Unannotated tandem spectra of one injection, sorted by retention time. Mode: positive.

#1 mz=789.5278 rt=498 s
mz=789.528 int=100.0

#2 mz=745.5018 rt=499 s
mz=745.502 int=100.0

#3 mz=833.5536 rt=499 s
mz=833.553 int=100.0, mz=832.016 int=3.2, mz=831.518 int=2.8, mz=226.951 int=1.6, mz=813.499 int=1.5, mz=813.164 int=1.3, mz=812.830 int=1.2, mz=813.840 int=0.9, mz=362.924 int=0.6, mz=814.166 int=0.5

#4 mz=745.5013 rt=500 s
mz=745.502 int=100.0

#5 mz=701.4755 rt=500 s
mz=701.475 int=100.0

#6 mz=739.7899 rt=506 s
mz=739.790 int=100.0, mz=200.951 int=10.0, mz=695.428 int=9.5, mz=307.261 int=9.1, mz=695.765 int=8.3, mz=696.099 int=7.8, mz=696.438 int=6.8, mz=309.280 int=6.3, mz=737.455 int=5.1, mz=737.965 int=5.0, mz=336.923 int=4.6, mz=226.949 int=4.5, mz=737.502 int=3.7, mz=736.458 int=3.2, mz=158.963 int=3.1, mz=725.177 int=2.7

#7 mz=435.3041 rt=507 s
mz=435.305 int=100.0, mz=309.276 int=1.5

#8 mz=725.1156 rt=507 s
mz=725.115 int=100.0, mz=680.756 int=12.7, mz=681.091 int=12.1, mz=216.921 int=10.9, mz=681.428 int=9.5, mz=158.961 int=7.5, mz=723.471 int=6.7, mz=200.948 int=6.4, mz=657.447 int=4.3, mz=711.445 int=4.1

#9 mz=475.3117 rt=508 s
mz=251.064 int=100.0, mz=363.186 int=27.5, mz=171.098 int=26.9, mz=120.965 int=17.9, mz=475.312 int=15.8, mz=252.065 int=11.2, mz=364.192 int=5.4, mz=200.951 int=4.4, mz=153.086 int=3.9, mz=233.052 int=3.7

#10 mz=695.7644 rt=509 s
mz=695.763 int=100.0, mz=226.949 int=9.5, mz=307.257 int=7.8, mz=216.919 int=5.4, mz=651.410 int=5.3, mz=693.436 int=4.3, mz=692.926 int=4.2, mz=200.949 int=3.3, mz=651.735 int=3.1, mz=652.414 int=2.6, mz=652.087 int=2.6, mz=294.935 int=2.5, mz=309.270 int=2.3, mz=90.975 int=2.2, mz=352.889 int=2.2, mz=158.962 int=2.1, mz=693.945 int=2.1, mz=692.436 int=2.0

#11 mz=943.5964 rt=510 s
mz=943.597 int=100.0, mz=307.260 int=4.6, mz=226.948 int=3.6, mz=308.260 int=1.8, mz=940.575 int=1.7, mz=910.059 int=1.3, mz=941.570 int=1.3, mz=896.530 int=1.2, mz=336.924 int=1.0, mz=896.867 int=0.9, mz=280.894 int=0.9, mz=921.884 int=0.8, mz=404.927 int=0.8

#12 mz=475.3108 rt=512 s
mz=251.062 int=100.0, mz=363.186 int=30.9, mz=475.309 int=25.2, mz=171.097 int=23.6, mz=120.965 int=19.9, mz=252.065 int=8.4, mz=364.190 int=5.5, mz=153.088 int=4.2, mz=233.089 int=3.6, mz=160.994 int=3.1

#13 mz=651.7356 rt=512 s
mz=649.408 int=100.0, mz=651.739 int=82.2, mz=649.909 int=53.9, mz=311.289 int=7.0, mz=89.058 int=5.8, mz=226.949 int=5.8, mz=648.881 int=4.9, mz=309.291 int=4.4, mz=312.302 int=4.3

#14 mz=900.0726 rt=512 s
mz=900.072 int=100.0, mz=307.261 int=4.7, mz=226.951 int=3.6, mz=216.922 int=1.5, mz=158.963 int=1.4, mz=420.880 int=1.4, mz=896.872 int=1.2, mz=896.547 int=1.2, mz=218.919 int=1.1, mz=488.883 int=1.1, mz=897.544 int=1.1, mz=352.909 int=1.0, mz=446.897 int=0.9, mz=842.501 int=0.8, mz=308.266 int=0.8, mz=898.031 int=0.8, mz=90.976 int=0.7, mz=898.561 int=0.7, mz=881.884 int=0.7, mz=200.949 int=0.7, mz=866.531 int=0.7

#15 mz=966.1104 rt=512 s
mz=966.110 int=100.0, mz=307.261 int=7.7, mz=899.570 int=7.3, mz=900.069 int=7.2, mz=226.948 int=5.1, mz=158.963 int=3.2, mz=964.605 int=3.2, mz=900.581 int=3.0, mz=216.923 int=2.1, mz=200.949 int=2.0, mz=940.902 int=1.9, mz=624.859 int=1.8, mz=963.602 int=1.8, mz=352.893 int=1.6, mz=556.879 int=1.4, mz=901.051 int=1.3, mz=294.933 int=1.3

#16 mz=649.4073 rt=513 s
mz=649.405 int=100.0, mz=646.451 int=7.7, mz=311.293 int=4.6, mz=647.445 int=2.2, mz=174.951 int=1.7, mz=200.952 int=1.6, mz=623.383 int=1.4, mz=184.889 int=1.3, mz=493.299 int=1.2, mz=647.042 int=1.1, mz=645.926 int=1.1

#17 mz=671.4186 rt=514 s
mz=671.422 int=100.0, mz=200.950 int=25.2, mz=651.733 int=10.0, mz=216.919 int=9.2, mz=226.950 int=8.1, mz=669.428 int=7.3, mz=523.313 int=6.2, mz=128.949 int=5.7, mz=206.889 int=5.4, mz=283.258 int=5.1, mz=667.911 int=5.0

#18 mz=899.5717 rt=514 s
mz=899.570 int=100.0, mz=307.261 int=14.1, mz=226.951 int=10.0, mz=896.546 int=5.5, mz=200.951 int=5.4, mz=133.083 int=4.2, mz=488.884 int=3.7, mz=881.873 int=3.4, mz=308.264 int=3.4, mz=420.878 int=3.3, mz=362.920 int=3.2, mz=216.927 int=2.9, mz=897.217 int=2.9, mz=834.017 int=2.8, mz=897.872 int=2.6, mz=898.052 int=2.5, mz=896.205 int=2.4, mz=897.564 int=2.3, mz=336.916 int=2.2, mz=624.849 int=2.2, mz=556.866 int=2.1, mz=896.874 int=1.7, mz=352.901 int=1.7, mz=852.494 int=1.7

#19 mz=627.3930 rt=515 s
mz=627.392 int=100.0, mz=624.030 int=5.2, mz=158.963 int=2.8, mz=624.377 int=2.2, mz=311.294 int=2.0, mz=216.921 int=1.7, mz=226.947 int=1.7, mz=90.974 int=1.5, mz=623.884 int=1.5, mz=312.292 int=1.2, mz=200.951 int=1.1, mz=542.003 int=1.1, mz=608.044 int=1.0, mz=607.370 int=1.0, mz=479.287 int=0.9, mz=625.602 int=0.9

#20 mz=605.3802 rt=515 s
mz=605.379 int=100.0, mz=200.950 int=3.3, mz=311.291 int=1.9, mz=336.922 int=1.0, mz=602.423 int=0.7, mz=602.703 int=0.6

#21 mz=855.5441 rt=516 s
mz=855.545 int=100.0, mz=307.259 int=13.3, mz=226.950 int=7.4, mz=200.949 int=6.6, mz=308.263 int=6.6, mz=852.517 int=5.9, mz=378.917 int=5.9, mz=852.166 int=5.9, mz=133.084 int=5.1, mz=158.962 int=5.1, mz=310.927 int=4.0, mz=446.889 int=3.6, mz=827.014 int=3.2, mz=825.506 int=2.9, mz=852.875 int=2.7, mz=242.938 int=2.5, mz=852.830 int=2.4, mz=852.977 int=2.3

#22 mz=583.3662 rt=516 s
mz=583.367 int=100.0, mz=311.293 int=2.4, mz=312.292 int=0.5

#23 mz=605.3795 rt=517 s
mz=605.379 int=100.0, mz=200.951 int=14.9, mz=311.293 int=1.8, mz=602.371 int=1.4, mz=216.916 int=1.3, mz=226.952 int=1.3

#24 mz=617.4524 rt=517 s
mz=617.453 int=100.0, mz=583.368 int=36.1, mz=583.869 int=22.2, mz=540.001 int=21.3, mz=584.369 int=10.5, mz=558.010 int=7.6, mz=477.987 int=5.7, mz=393.967 int=5.0, mz=475.989 int=4.0, mz=614.374 int=3.8, mz=413.975 int=3.5, mz=415.967 int=3.2, mz=455.984 int=2.9, mz=584.867 int=2.6, mz=614.876 int=2.4, mz=331.945 int=2.3, mz=351.962 int=2.3, mz=457.980 int=2.2, mz=216.919 int=1.4, mz=226.952 int=1.4, mz=269.930 int=1.3, mz=371.962 int=1.3, mz=615.374 int=1.2

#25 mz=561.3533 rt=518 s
mz=561.353 int=100.0, mz=311.292 int=2.2, mz=312.293 int=0.8

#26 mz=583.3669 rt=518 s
mz=583.368 int=100.0, mz=580.350 int=5.3, mz=581.328 int=5.2, mz=184.884 int=4.4, mz=311.294 int=4.2

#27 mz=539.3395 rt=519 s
mz=539.340 int=100.0, mz=311.289 int=3.4, mz=200.949 int=2.4, mz=312.295 int=1.0

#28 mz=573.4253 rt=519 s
mz=539.338 int=100.0, mz=539.843 int=72.6, mz=573.427 int=70.8, mz=540.343 int=26.0, mz=540.850 int=7.8, mz=571.370 int=6.1, mz=184.890 int=4.0, mz=128.951 int=3.6

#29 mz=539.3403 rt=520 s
mz=539.340 int=100.0, mz=200.949 int=3.9, mz=311.289 int=3.1, mz=312.297 int=0.8

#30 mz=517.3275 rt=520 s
mz=517.327 int=100.0, mz=311.292 int=1.8, mz=128.950 int=0.5

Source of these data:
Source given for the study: Marine Sediment
MS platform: impact
Extract: 50% methanol
Material: marine reef sediment
Method: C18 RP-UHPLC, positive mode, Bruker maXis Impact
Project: SEED Sediment Samples Dec 2018
Repository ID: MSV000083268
